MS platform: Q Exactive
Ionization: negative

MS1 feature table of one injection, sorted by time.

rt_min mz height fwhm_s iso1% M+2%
4.23 699.130 6.5e4 26 - -
4.23 418.032 5.5e4 33 - -
4.23 822.583 7.2e4 16 - -
4.23 806.597 5.1e4 30 - -
4.23 837.126 5.0e4 16 - -
4.23 112.004 4.5e4 10 - -
4.26 117.015 1.1e5 15 - -
4.26 789.554 1.0e5 16 - -
4.26 117.053 8.2e4 13 - -
4.26 116.985 7.1e4 18 - -
4.26 153.991 6.8e4 30 - -
4.28 313.038 3.7e5 31 13 -
4.28 436.079 2.7e5 58 - -
4.28 380.020 2.6e5 23 - -
4.28 553.086 2.5e5 22 - -
4.28 374.042 6.0e4 37 - -
4.28 449.075 5.1e4 50 - -
4.28 210.987 1.2e5 47 - -
4.28 88.988 1.0e5 10 - -
4.28 795.149 9.7e4 43 - -
4.28 303.054 9.7e4 17 - -
4.28 115.071 9.5e4 21 - -
4.28 89.002 9.2e4 13 - -
4.28 243.081 7.5e4 27 - -
4.28 176.029 7.4e4 41 - -
4.28 462.070 6.7e4 14 - -
4.28 151.004 6.6e4 25 - -
4.28 473.075 5.4e4 27 - -
4.28 764.530 5.4e4 7 - -
4.28 102.020 5.1e4 13 - -
4.31 406.069 4.2e5 20 - -
4.31 375.039 3.3e5 30 13 -
4.31 467.086 2.7e5 33 - -
4.31 335.080 2.0e5 31 - -
4.31 376.058 2.0e5 33 - -
4.31 419.029 1.9e5 24 23 -
4.31 388.021 1.9e5 33 - -
4.31 517.065 1.6e5 19 23 -
4.31 117.023 1.0e5 15 - -
4.31 868.577 9.1e4 18 - -
